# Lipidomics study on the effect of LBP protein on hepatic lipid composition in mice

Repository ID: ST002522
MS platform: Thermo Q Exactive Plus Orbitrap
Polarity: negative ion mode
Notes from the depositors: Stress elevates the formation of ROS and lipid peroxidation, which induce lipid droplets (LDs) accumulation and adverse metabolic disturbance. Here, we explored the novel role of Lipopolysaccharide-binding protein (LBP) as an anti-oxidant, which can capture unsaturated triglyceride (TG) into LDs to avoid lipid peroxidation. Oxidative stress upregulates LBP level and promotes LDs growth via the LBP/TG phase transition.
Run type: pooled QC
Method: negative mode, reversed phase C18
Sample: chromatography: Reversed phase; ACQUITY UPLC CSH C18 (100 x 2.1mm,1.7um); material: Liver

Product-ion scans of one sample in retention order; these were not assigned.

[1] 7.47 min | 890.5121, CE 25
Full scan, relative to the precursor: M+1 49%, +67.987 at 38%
```
112.9839 <100>
279.2314 <12>
280.2341 <3>
331.2614 <8>
398.1303 <3>
422.2671 <3>
436.8027 <3>
718.0459 <3>
822.5241 <8>
823.9141 <3>
```

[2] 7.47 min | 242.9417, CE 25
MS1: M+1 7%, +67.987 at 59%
```
110.0228 <2>
146.9593 <29>
174.9542 <100>
189.0049 <1>
200.0554 <2>
225.1483 <1>
```

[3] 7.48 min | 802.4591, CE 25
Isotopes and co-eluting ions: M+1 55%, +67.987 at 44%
```
175.9431 <6>
228.8369 <11>
253.2153 <48>
257.2258 <13>
301.2151 <100>
303.2296 <9>
450.2581 <11>
644.6694 <6>
734.4728 <56>
802.4650 <7>
```

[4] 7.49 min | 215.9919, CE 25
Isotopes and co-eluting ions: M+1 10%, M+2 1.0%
```
144.0070 <2>
215.9918 <100>
```

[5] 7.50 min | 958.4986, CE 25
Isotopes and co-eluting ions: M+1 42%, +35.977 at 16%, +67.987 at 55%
```
110.9400 <3>
112.9838 <100>
180.9716 <9>
952.9014 <3>
```

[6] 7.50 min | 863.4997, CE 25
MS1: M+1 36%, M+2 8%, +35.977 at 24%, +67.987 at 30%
```
152.9933 <3>
193.7948 <3>
259.2406 <4>
281.2113 <4>
281.2466 <90>
283.2623 <4>
303.2306 <100>
347.2547 <3>
694.9927 <2>
795.5146 <68>
```

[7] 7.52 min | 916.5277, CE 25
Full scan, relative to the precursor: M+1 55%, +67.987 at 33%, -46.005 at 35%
```
96.9585 <5>
112.9838 <100>
130.8227 <3>
303.2317 <5>
746.8285 <4>
```

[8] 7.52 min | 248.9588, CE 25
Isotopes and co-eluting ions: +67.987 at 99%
```
112.9838 <100>
132.9570 <2>
136.9079 <4>
141.9622 <2>
152.9151 <2>
180.9105 <34>
180.9720 <2>
181.0429 <2>
```

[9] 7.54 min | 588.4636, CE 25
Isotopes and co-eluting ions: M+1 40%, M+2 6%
```
147.1113 <1>
588.4631 <100>
```

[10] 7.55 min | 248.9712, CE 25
```
112.9838 <61>
136.9083 <1>
154.9714 <1>
180.9107 <19>
198.9225 <1>
248.9713 <100>
```

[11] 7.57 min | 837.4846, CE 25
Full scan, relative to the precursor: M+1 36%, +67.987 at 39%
```
114.9919 <3>
152.9941 <5>
279.2310 <100>
377.2979 <3>
415.2222 <4>
769.4985 <66>
```

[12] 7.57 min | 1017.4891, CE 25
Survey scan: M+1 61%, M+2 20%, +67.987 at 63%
```
97.9456 <4>
222.9996 <5>
241.0107 <18>
255.2311 <15>
283.2426 <5>
315.0434 <4>
327.2310 <12>
391.2251 <14>
553.2775 <12>
881.5121 <100>
```

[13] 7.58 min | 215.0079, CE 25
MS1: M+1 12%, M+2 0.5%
```
214.9591 <1>
215.0079 <100>
215.0470 <1>
215.0570 <1>
215.1270 <1>
```

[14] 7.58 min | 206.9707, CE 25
```
118.9912 <14>
121.0281 <2>
162.9809 <100>
164.8938 <2>
206.9707 <46>
```

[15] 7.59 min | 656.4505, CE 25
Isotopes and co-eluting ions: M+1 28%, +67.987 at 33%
```
80.1080 <1>
133.1593 <1>
232.8626 <2>
476.8442 <1>
522.4301 <1>
588.4637 <100>
```

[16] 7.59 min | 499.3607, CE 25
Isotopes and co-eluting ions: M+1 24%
```
125.0954 <93>
146.9366 <36>
187.0961 <48>
190.9259 <25>
243.1220 <48>
255.2312 <100>
261.1325 <52>
262.8562 <11>
280.8646 <11>
499.3608 <43>
```

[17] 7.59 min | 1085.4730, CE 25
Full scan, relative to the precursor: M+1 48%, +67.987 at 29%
```
187.9414 <17>
241.0092 <17>
255.2294 <16>
330.9800 <16>
446.9560 <12>
718.9984 <11>
881.5114 <100>
933.0624 <11>
```

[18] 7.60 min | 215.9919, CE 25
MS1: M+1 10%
```
144.0073 <2>
215.9915 <100>
```

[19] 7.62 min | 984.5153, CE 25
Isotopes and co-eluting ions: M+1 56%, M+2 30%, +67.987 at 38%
```
112.9838 <100>
180.9714 <7>
194.0696 <2>
253.8619 <2>
814.9254 <3>
```

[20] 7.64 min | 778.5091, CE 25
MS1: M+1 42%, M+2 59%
```
194.1711 <2>
253.2148 <4>
277.2153 <6>
710.4719 <3>
720.0803 <3>
778.5093 <100>
```

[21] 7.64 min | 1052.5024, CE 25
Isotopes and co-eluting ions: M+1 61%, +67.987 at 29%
```
110.9401 <4>
112.9838 <100>
180.8953 <4>
180.9712 <10>
228.2523 <4>
228.2753 <6>
248.8983 <6>
248.9589 <7>
```

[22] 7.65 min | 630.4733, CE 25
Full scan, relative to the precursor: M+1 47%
```
100.1187 <7>
107.1145 <6>
110.9354 <7>
364.2498 <100>
630.4786 <88>
```

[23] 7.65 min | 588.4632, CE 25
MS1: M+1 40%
```
147.1110 <1>
147.1258 <1>
588.4633 <100>
```

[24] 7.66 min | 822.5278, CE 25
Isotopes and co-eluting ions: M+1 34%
```
227.1998 <36>
281.2456 <80>
282.2488 <45>
303.2303 <100>
308.2653 <31>
327.2309 <69>
329.2466 <44>
330.2495 <37>
762.5026 <86>
822.5373 <67>
```

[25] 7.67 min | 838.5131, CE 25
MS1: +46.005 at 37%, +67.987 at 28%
```
168.0404 <12>
224.0666 <8>
229.1942 <6>
253.2153 <47>
283.2412 <41>
303.2305 <100>
327.2307 <96>
478.2899 <11>
518.5076 <6>
788.5172 <49>
```

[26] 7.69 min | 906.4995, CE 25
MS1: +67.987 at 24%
```
102.9551 <100>
118.1237 <7>
122.0384 <7>
168.0395 <8>
550.1840 <20>
592.5121 <7>
622.1903 <9>
```

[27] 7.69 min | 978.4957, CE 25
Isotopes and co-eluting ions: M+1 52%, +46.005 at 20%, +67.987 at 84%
```
89.8784 <4>
112.0592 <4>
112.9837 <6>
126.9031 <10>
146.9595 <31>
174.9542 <100>
270.2604 <5>
323.7272 <5>
330.1826 <4>
511.8786 <4>
```

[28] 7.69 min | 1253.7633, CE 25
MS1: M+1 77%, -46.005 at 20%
```
106.9815 <14>
144.8929 <16>
437.2536 <19>
655.4174 <100>
937.2718 <17>
```

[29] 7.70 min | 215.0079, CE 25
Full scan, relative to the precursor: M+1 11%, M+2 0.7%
```
214.9587 <1>
215.0078 <100>
215.0563 <1>
215.0699 <1>
```

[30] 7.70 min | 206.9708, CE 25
```
118.9912 <14>
121.0275 <2>
160.9456 <1>
162.9810 <100>
164.8938 <2>
206.9708 <43>
```
